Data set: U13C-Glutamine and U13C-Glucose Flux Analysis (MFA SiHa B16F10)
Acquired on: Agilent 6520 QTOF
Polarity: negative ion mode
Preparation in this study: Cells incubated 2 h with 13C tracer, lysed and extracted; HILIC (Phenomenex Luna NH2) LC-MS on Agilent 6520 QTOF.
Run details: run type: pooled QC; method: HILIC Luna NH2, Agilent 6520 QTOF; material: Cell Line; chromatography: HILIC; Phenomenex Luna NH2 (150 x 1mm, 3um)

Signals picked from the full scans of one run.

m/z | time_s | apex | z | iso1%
314.932 | 781 | 1.6e3 | - | -
111.021 | 782 | 1.5e3 | - | -
267.073 | 782 | 1.3e3 | - | -
320.904 | 782 | 1.2e3 | - | -
310.928 | 783 | 1.9e3 | - | -
178.983 | 783 | 1.5e3 | - | -
456.839 | 783 | 1.3e3 | - | -
331.267 | 783 | 1.2e3 | - | -
322.889 | 784 | 1.2e3 | - | -
131.083 | 785 | 2.3e3 | - | -
376.899 | 785 | 1.3e3 | - | -
180.957 | 785 | 1.3e3 | - | -
192.071 | 786 | 1.5e3 | - | -
258.927 | 787 | 1.3e3 | - | -
292.893 | 789 | 2.2e3 | - | -
238.956 | 789 | 1.4e3 | - | -
247.038 | 790 | 2.7e3 | - | -
233.048 | 790 | 1.8e3 | - | -
310.929 | 791 | 1.8e3 | - | -
280.910 | 791 | 1.2e3 | - | -
336.907 | 792 | 2.5e3 | - | -
440.945 | 792 | 1.6e3 | - | -
344.869 | 792 | 1.2e3 | - | -
253.022 | 793 | 1.6e3 | - | -
376.905 | 794 | 1.3e3 | - | -
358.889 | 795 | 2.1e3 | - | -
174.060 | 795 | 1.8e3 | - | -
314.927 | 795 | 1.4e3 | - | -
352.861 | 796 | 1.2e3 | - | -
198.911 | 797 | 1.2e3 | - | -
256.915 | 797 | 1.2e3 | - | -
94.982 | 798 | 2.8e3 | - | -
285.048 | 798 | 1.2e3 | - | -
234.926 | 798 | 1.2e3 | - | -
238.958 | 799 | 1.3e3 | - | -
202.054 | 799 | 1.2e3 | - | -
336.070 | 800 | 2.9e3 | 1 | 21
334.896 | 801 | 3.7e3 | - | -
162.963 | 801 | 1.3e3 | - | -
180.953 | 801 | 1.2e3 | - | -
